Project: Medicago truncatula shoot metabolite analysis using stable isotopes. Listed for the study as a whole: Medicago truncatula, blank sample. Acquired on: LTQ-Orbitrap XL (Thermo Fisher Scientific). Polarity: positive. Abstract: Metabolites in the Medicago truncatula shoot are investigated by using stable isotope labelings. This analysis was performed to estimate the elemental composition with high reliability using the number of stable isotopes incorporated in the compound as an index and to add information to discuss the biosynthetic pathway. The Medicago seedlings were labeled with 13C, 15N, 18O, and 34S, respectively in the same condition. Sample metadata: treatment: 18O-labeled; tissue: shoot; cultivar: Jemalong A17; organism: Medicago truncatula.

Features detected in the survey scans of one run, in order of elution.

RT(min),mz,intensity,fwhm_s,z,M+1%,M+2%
30.00,221.075,2.1e5,11,1,19,-
30.00,599.367,2.1e5,16,1,30,-
30.00,106.836,1.2e5,12,-,-,-
30.00,151.112,1.2e5,16,-,-,-
30.00,801.389,1.1e5,12,1,53,22
30.04,229.589,6.2e5,9,2,20,-
30.04,401.179,5.3e5,11,1,19,10
30.04,209.075,2.8e5,11,2,22,-
30.04,398.170,2.4e5,9,-,-,-
30.04,361.186,1.6e5,9,-,-,-
30.04,218.081,1.4e5,11,2,15,-
30.04,774.412,1.4e5,9,-,-,-
30.04,231.050,1.4e5,11,-,-,-
30.04,417.144,1.2e5,11,-,-,-
30.04,343.175,1.2e5,11,-,-,-
30.04,662.266,1.0e5,9,1,25,-
30.11,456.244,3.4e5,11,1,23,10
30.11,760.385,1.7e5,9,1,34,23
30.11,743.359,1.4e5,11,1,36,22
30.11,461.200,1.4e5,9,-,-,-
30.15,854.439,1.7e5,16,1,41,-
30.15,859.394,1.4e5,16,1,41,38
30.15,674.323,1.3e5,9,-,-,-
30.15,652.264,1.1e5,11,1,38,90
30.15,334.284,1.0e5,7,-,-,-
30.23,215.178,4.1e5,11,1,14,-
30.23,133.061,3.4e5,356,-,-,-
30.23,195.163,3.4e5,11,1,14,-
30.23,193.147,3.3e5,11,1,17,-
30.23,213.174,2.7e5,11,1,14,-
30.23,133.101,2.6e5,11,1,12,-
30.23,213.162,2.4e5,11,1,13,-
30.23,175.148,1.7e5,14,1,12,-
30.23,211.158,1.7e5,11,1,15,-
30.23,191.143,1.7e5,11,1,11,-
30.23,135.117,1.4e5,11,-,-,-
30.23,193.159,1.3e5,11,-,-,-
30.23,119.086,1.2e5,11,-,-,-
30.23,903.420,1.2e5,16,1,43,35
30.26,898.465,1.4e5,16,1,45,41
30.30,434.202,4.4e5,11,1,19,16
30.30,439.158,2.8e5,11,1,20,19
30.30,399.165,1.7e5,11,1,20,-
30.34,503.274,9.5e4,9,1,36,-
30.41,420.223,5.8e5,11,1,21,18
30.41,425.178,2.2e5,9,1,24,17
30.41,221.075,1.2e5,9,-,-,-
30.57,125.986,2.0e5,211,-,-,-
30.64,396.223,2.3e5,12,1,17,-
30.68,595.346,9.5e4,14,1,29,23
30.72,286.165,1.1e5,9,-,-,-
30.80,676.282,6.1e5,12,1,34,22
30.80,963.496,4.4e5,10,1,49,38
30.80,961.492,3.2e5,10,1,50,-
30.80,567.137,1.6e5,10,-,-,-
30.80,959.488,1.5e5,10,1,59,-
30.88,191.143,1.7e5,12,1,12,13
30.88,284.149,1.6e5,11,-,-,-
30.88,211.158,1.6e5,14,1,14,-
30.95,398.275,1.1e5,11,-,-,-
30.99,363.165,3.1e5,11,1,19,13
30.99,217.073,2.1e5,11,2,21,-
30.99,491.181,2.0e5,11,1,18,-
30.99,821.481,1.9e5,11,1,49,41
30.99,345.155,1.9e5,11,-,-,-
30.99,327.144,1.7e5,11,1,15,-
30.99,210.047,1.6e5,11,2,23,-
30.99,819.477,1.5e5,11,1,40,-
30.99,249.061,1.4e5,11,-,-,-
30.99,246.094,1.2e5,11,-,-,-
30.99,321.118,1.1e5,11,-,-,-
30.99,115.112,1.0e5,11,-,-,-
30.99,922.486,1.0e5,8,-,-,-
30.99,472.207,1.0e5,8,-,-,-
31.02,637.289,2.8e5,11,1,39,-
31.02,528.302,2.7e5,11,1,22,12
31.02,635.285,2.2e5,11,1,32,-
31.02,653.284,1.3e5,15,1,28,-
31.02,651.280,1.0e5,15,1,36,-
31.06,533.257,1.2e5,11,-,-,-
31.10,102.034,4.1e5,43,-,-,-
31.14,551.154,9.5e4,9,-,-,-
31.25,965.524,2.5e5,10,1,48,30
31.25,959.511,2.4e5,10,1,47,39
31.25,963.520,1.6e5,12,1,58,-
31.28,497.198,9.7e4,11,1,18,-
31.28,309.134,9.5e4,9,-,-,-
31.31,363.165,6.1e5,11,1,17,13
31.31,217.073,5.7e5,11,2,21,-
31.31,472.207,5.1e5,9,2,42,-
31.31,491.181,4.1e5,11,1,19,10
31.31,249.061,3.5e5,11,1,11,11
31.31,303.108,3.3e5,11,1,14,9
31.31,115.112,3.2e5,11,1,9,-
31.31,321.118,3.1e5,11,1,15,9
31.31,327.144,2.9e5,11,1,17,-
31.31,246.094,2.4e5,11,2,29,-
31.31,205.180,2.3e5,11,1,11,-
31.31,231.050,2.3e5,11,1,11,9
31.31,927.442,2.1e5,9,1,43,33
31.31,209.561,2.0e5,11,2,19,-
31.31,271.275,1.9e5,9,1,17,-
31.31,905.460,1.6e5,9,1,40,28
31.31,453.234,1.6e5,9,1,17,-
31.31,397.171,1.5e5,11,1,18,-
31.31,210.047,1.3e5,11,2,26,-
31.31,498.292,1.2e5,9,-,-,-
31.31,943.407,1.2e5,9,1,45,32
31.31,698.320,1.2e5,7,2,68,-
31.31,127.039,1.1e5,11,-,-,-
31.31,379.160,1.1e5,11,-,-,-
31.31,209.057,1.1e5,11,-,-,-
31.31,189.042,1.0e5,11,-,-,-
31.55,447.223,4.8e5,12,1,23,-
31.55,487.216,4.5e5,12,1,25,13
31.55,516.291,4.2e5,9,1,28,11
31.55,252.094,2.3e5,12,2,21,-
31.55,443.201,1.7e5,9,1,22,-
31.55,521.246,1.6e5,9,1,24,11
31.55,499.264,1.4e5,9,1,23,16
31.55,217.180,1.3e5,12,-,-,-
31.55,231.050,1.2e5,12,-,-,-
31.67,511.287,2.6e5,12,1,27,-
31.67,506.331,1.9e5,9,1,22,-
31.67,509.282,1.3e5,9,1,24,-
31.67,504.327,1.1e5,9,-,-,-
31.71,167.013,3.1e5,213,-,-,-
31.78,1093.582,3.4e5,11,1,56,46
31.78,1091.576,1.8e5,7,1,58,-
31.82,475.216,3.7e5,14,1,21,11
31.82,115.112,9.7e4,11,-,-,-
31.86,244.191,3.4e5,9,1,11,-
31.89,1035.541,2.7e5,11,1,65,51
31.89,1089.552,2.6e5,18,1,57,-
31.93,592.358,3.1e5,9,1,31,13
31.93,1083.538,2.1e5,11,1,55,35
31.93,1033.537,1.3e5,11,1,57,-
31.93,1087.547,1.2e5,18,1,60,-
31.93,597.314,1.0e5,9,1,35,-
31.93,309.268,9.9e4,9,-,-,-
31.97,465.234,5.3e5,11,1,21,10
31.97,487.216,3.3e5,11,1,25,13
31.97,447.223,3.3e5,11,1,26,-
31.97,252.094,1.5e5,11,-,-,-
31.97,217.180,1.1e5,11,-,-,-
32.01,271.060,2.3e5,12,1,16,-
32.01,1107.562,1.1e5,15,1,62,42
32.13,224.081,5.8e5,12,2,20,-
32.13,719.344,5.6e5,9,2,61,-
32.13,210.047,5.1e5,12,2,18,-
32.13,249.061,4.2e5,9,1,11,10
32.13,771.260,3.5e5,9,1,34,26
32.13,512.307,3.2e5,9,1,21,11
32.13,231.050,2.3e5,11,-,-,-
32.13,461.093,1.3e5,9,-,-,-
32.13,553.177,9.8e4,9,-,-,-
32.13,571.188,9.4e4,9,-,-,-
32.13,386.134,9.3e4,9,1,28,-
32.16,486.223,4.0e5,9,2,54,-
32.16,497.114,3.4e5,9,1,21,20
32.16,479.104,3.1e5,9,1,20,19
32.16,253.102,2.5e5,12,2,27,-
32.16,952.465,2.3e5,9,2,98,-
32.16,971.438,2.0e5,11,1,47,30
32.16,105.613,1.3e5,9,-,-,-
32.16,287.038,1.2e5,9,-,-,-
32.16,305.018,1.2e5,12,-,-,-
32.16,127.039,1.1e5,12,-,-,-
32.16,542.281,9.8e4,11,-,-,-
32.16,305.123,9.5e4,9,-,-,-
32.19,505.197,5.4e5,14,1,23,11
32.19,484.255,1.3e5,11,1,23,19
32.19,484.293,1.3e5,11,-,-,-
32.25,271.049,2.8e5,12,1,15,-
32.25,470.260,1.4e5,12,1,20,14
32.43,482.260,2.1e5,14,1,23,11
32.55,288.253,9.9e4,9,-,-,-
32.59,184.003,1.2e5,198,-,-,-
32.59,947.524,1.2e5,16,1,59,33
32.75,805.475,5.3e5,9,1,42,10
32.75,803.470,4.1e5,11,1,48,-
32.75,795.454,1.8e5,11,1,47,22
32.75,822.501,1.5e5,11,1,44,24
32.75,820.497,1.3e5,9,1,51,-
32.75,801.466,1.1e5,11,1,44,-
32.78,307.130,5.0e5,11,2,25,-
32.78,231.050,4.6e5,11,1,10,10
32.78,249.061,3.3e5,11,-,-,-
32.78,588.323,3.0e5,11,1,31,-
32.78,306.128,2.9e5,11,2,27,-
32.78,357.128,2.4e5,11,1,15,-
32.78,613.252,2.3e5,11,1,30,11
32.78,127.039,2.1e5,11,-,-,-
32.78,305.112,2.1e5,11,-,-,-
32.78,485.248,2.0e5,11,1,22,-
32.78,339.117,1.9e5,9,-,-,-
32.78,593.279,1.6e5,11,1,28,-
32.78,129.128,1.5e5,11,-,-,-
32.78,303.108,1.5e5,11,-,-,-
32.78,105.018,1.2e5,11,-,-,-
32.78,571.297,1.2e5,11,1,24,-
32.78,611.248,1.2e5,13,1,26,-
32.78,145.050,1.1e5,13,-,-,-
32.78,111.117,1.1e5,13,-,-,-
32.78,323.123,9.8e4,11,-,-,-
32.89,316.285,2.2e5,12,-,-,-
32.89,318.289,1.3e5,9,-,-,-
32.93,494.228,9.7e4,12,-,-,-
32.97,133.061,3.5e5,216,-,-,-
33.01,489.231,6.5e5,12,1,21,11
33.09,335.197,1.1e5,12,-,-,-
33.17,116.842,1.9e5,12,3,26,-
33.21,565.776,4.6e5,14,2,58,-
33.21,1073.553,3.9e5,11,1,56,40
33.21,1071.549,2.3e5,11,1,62,-
33.21,545.263,1.8e5,14,2,55,-
33.24,1045.559,4.5e5,11,1,57,-
33.24,564.774,2.5e5,11,2,55,-
33.24,116.953,1.8e5,11,-,-,-
33.24,116.619,1.6e5,11,-,-,-
33.24,117.064,1.4e5,11,-,-,-
33.24,544.261,1.1e5,11,2,58,-
33.24,1069.544,9.9e4,11,1,102,-
33.24,116.730,9.5e4,11,-,-,-
33.32,677.271,1.5e5,11,1,42,-
33.35,350.218,1.1e5,29,-,-,-
33.39,592.332,2.6e5,11,1,23,11
33.39,575.305,1.8e5,11,1,25,-
33.39,590.327,1.4e5,11,-,-,-
33.39,249.061,9.7e4,11,-,-,-
33.42,597.287,1.4e5,11,1,29,-
33.50,514.760,5.6e5,14,2,56,-
33.50,105.505,5.6e5,14,3,13,-
33.50,969.517,4.4e5,14,1,50,-
33.50,513.758,3.0e5,12,2,56,-
33.50,105.616,2.8e5,14,-,-,-
33.50,105.282,2.7e5,14,-,-,-
33.50,967.513,2.1e5,12,1,89,-
33.50,105.727,2.0e5,12,-,-,-
33.50,494.247,2.0e5,18,2,64,-
33.50,105.393,1.5e5,14,-,-,-
33.50,966.510,1.4e5,9,-,-,-
33.50,965.508,1.3e5,9,-,-,-
33.50,493.245,1.2e5,14,2,63,-
33.50,968.013,1.2e5,9,2,160,-
33.54,489.231,2.8e5,12,1,23,8
33.69,230.248,1.9e5,12,-,-,-
33.77,557.321,1.2e5,12,-,-,-
33.77,1019.545,9.4e4,14,1,61,47
33.85,228.269,3.3e5,9,1,15,-
33.97,658.408,1.1e5,93,-,-,-
34.01,1049.567,4.0e5,12,1,59,-
34.01,1047.563,1.0e5,14,1,67,-
34.05,287.141,1.3e5,14,1,13,-
34.17,651.411,1.6e5,12,1,41,-
34.32,1135.568,4.7e5,12,1,55,-
34.36,343.296,4.9e5,12,1,21,-
34.36,1133.564,1.2e5,12,1,61,-
34.48,298.274,1.3e5,9,-,-,-
34.63,905.514,1.3e5,12,1,54,49
34.63,319.084,1.2e5,12,-,-,-
34.71,465.161,1.3e5,12,1,23,22
34.75,658.329,3.5e5,12,1,29,24
34.75,663.284,1.3e5,12,1,30,27
34.79,1031.532,3.0e5,12,1,53,-
34.79,1057.523,1.8e5,12,1,52,25
34.79,537.247,1.5e5,12,2,60,-
34.79,115.060,1.0e5,12,-,-,-
34.94,943.516,2.5e5,10,1,44,-
34.94,941.512,1.8e5,10,1,48,-
34.94,969.506,1.6e5,12,1,46,33
34.94,513.753,1.4e5,10,2,44,-
34.94,967.502,9.5e4,10,1,44,-
34.98,803.482,2.4e5,12,1,47,39
34.98,801.478,1.3e5,12,1,49,-
35.10,303.100,4.1e5,14,1,20,-
35.10,301.096,1.8e5,12,1,18,-
35.10,300.290,1.4e5,9,1,20,-
35.14,1088.579,1.3e5,14,1,49,37
35.14,349.221,1.3e5,114,-,-,-
35.18,1071.552,9.5e4,16,1,65,50
35.21,199.133,2.3e5,12,-,-,-
35.21,201.137,2.2e5,12,1,10,-
35.21,181.122,1.1e5,12,-,-,-
35.37,223.064,2.1e5,16,-,-,-
35.44,307.084,5.6e5,9,1,18,-
35.44,305.079,2.6e5,12,1,20,-
35.44,328.285,9.8e4,9,1,27,-
35.53,119.508,5.0e5,10,-,-,-
35.57,1074.069,5.3e5,10,-,-,-
35.57,1073.067,1.8e5,10,-,-,-
35.61,1061.555,1.2e5,10,1,56,48
35.66,228.196,3.3e5,22,1,18,-
35.73,119.286,4.6e5,17,-,-,-
35.73,119.731,4.0e5,17,-,-,-
35.77,1093.544,3.4e5,18,2,75,-
35.77,576.774,3.3e5,31,2,81,-
35.77,255.159,1.6e5,18,-,-,-
35.77,575.772,1.1e5,29,2,57,-
35.77,181.122,1.0e5,14,-,-,-
35.81,119.731,5.9e5,11,-,-,-
35.81,929.513,4.3e5,11,1,51,36
35.81,119.397,4.1e5,16,-,-,-
35.81,557.263,2.4e5,31,2,51,-
35.81,927.509,2.0e5,14,1,50,-
35.81,119.063,1.8e5,14,-,-,-
35.81,119.174,9.9e4,14,-,-,-
35.85,1091.540,1.3e5,18,-,-,-
35.85,556.261,1.0e5,31,2,66,-
35.89,1097.553,6.4e5,31,1,57,41
35.92,522.356,3.1e5,36,1,30,-
36.00,102.034,3.6e5,537,-,-,-
36.00,167.013,3.2e5,43,1,7,-
36.00,125.986,2.0e5,222,-,-,-
36.26,1033.525,2.6e5,11,1,54,28
36.26,1031.520,1.5e5,11,1,59,-
36.36,349.221,1.0e5,63,2,39,-
36.36,184.003,9.5e4,271,-,-,-
36.43,302.305,3.4e5,9,1,20,-
36.46,266.233,4.7e5,16,1,15,-
36.49,294.264,2.6e5,16,1,18,-
36.52,699.357,4.3e5,9,1,35,17
36.52,358.164,2.9e5,9,2,32,-
36.54,659.364,4.0e5,9,1,38,16
36.54,497.311,3.7e5,9,1,26,8
36.54,105.070,2.4e5,6,1,11,-
36.54,353.269,2.0e5,9,1,19,-
36.54,515.322,1.4e5,9,1,33,-
36.54,434.245,1.2e5,14,-,-,-
36.59,233.581,5.8e5,11,2,26,-
36.59,165.076,3.8e5,11,1,6,-
36.59,105.070,3.2e5,6,1,9,-
36.59,285.133,3.1e5,11,1,16,-
36.59,425.136,3.0e5,16,1,22,-
36.59,811.310,2.4e5,11,1,54,9
36.59,489.228,2.4e5,8,1,30,-
36.59,267.123,2.3e5,11,1,16,-
36.59,281.102,2.1e5,11,1,19,-
36.59,369.170,2.0e5,11,1,23,-
36.59,406.154,1.9e5,9,2,62,-
36.59,121.065,1.3e5,11,-,-,-
36.59,471.133,1.2e5,12,1,27,-
36.59,222.073,1.1e5,12,2,32,-
36.62,242.586,1.4e5,12,2,29,-
36.62,474.249,1.4e5,16,1,26,-
36.62,487.244,1.2e5,14,1,26,-
36.73,158.154,1.0e5,15,-,-,-
36.76,1045.561,1.4e5,12,1,60,37
36.76,1057.573,1.1e5,12,1,61,43
37.17,1157.563,5.6e5,13,1,67,-
37.17,1183.554,2.6e5,13,1,59,37
37.17,600.263,2.4e5,18,2,65,-
37.17,129.064,2.4e5,13,-,-,-
37.17,1181.549,2.0e5,13,1,49,-
37.17,599.261,1.7e5,13,2,54,-
37.17,129.175,1.4e5,13,-,-,-
37.17,128.841,1.2e5,13,-,-,-
37.17,1155.559,1.2e5,13,1,56,-
37.24,694.401,3.3e5,11,1,37,20
37.24,677.375,2.3e5,11,1,30,16
37.24,699.357,2.1e5,11,1,32,21
37.24,515.322,2.0e5,11,1,26,9
37.24,353.269,1.9e5,11,1,26,-
37.24,1121.577,1.5e5,11,1,70,47
37.24,358.164,1.2e5,11,2,46,-
37.35,387.181,1.9e5,13,1,21,-
37.67,925.505,1.8e5,15,1,61,-
37.71,951.496,1.1e5,15,1,54,48
37.78,605.423,1.3e5,17,1,39,101
37.92,133.061,3.7e5,705,-,-,-
37.95,330.337,5.2e5,10,1,20,-
37.98,333.099,1.7e5,12,1,19,-
38.26,346.332,1.1e5,10,1,19,-
38.29,373.331,1.2e5,14,1,26,-
38.33,293.211,1.2e5,14,1,16,-
38.36,738.492,2.1e5,199,-,-,-
38.36,389.157,1.1e5,10,1,22,-
38.39,482.325,1.1e5,32,1,22,-
38.53,317.116,1.1e5,12,-,-,-
38.56,476.278,5.3e5,12,1,26,5
38.56,736.492,2.4e5,203,-,-,-
38.76,737.488,4.1e5,210,-,-,-
38.96,574.332,2.1e5,10,1,31,13
38.99,522.356,2.2e5,33,1,29,-
39.06,103.050,1.4e5,1028,-,-,-
39.06,1065.587,1.1e5,12,1,61,33
39.09,637.428,2.5e5,65,1,26,-
39.19,636.424,6.4e5,71,-,-,-
39.19,409.383,1.1e5,10,1,30,-
39.35,257.190,2.0e5,10,1,16,-
39.39,199.181,1.1e5,17,-,-,-
39.48,662.440,5.9e5,35,1,36,10
39.48,321.099,5.4e5,12,1,18,4
39.48,319.095,2.8e5,12,1,15,-
39.51,277.205,2.4e5,14,1,18,-
39.51,371.327,1.9e5,14,1,21,-
39.51,366.337,1.3e5,10,1,24,-
39.61,443.421,3.1e5,10,1,26,-
39.87,408.747,2.3e5,304,-,-,-
40.05,372.347,1.5e5,11,1,27,-
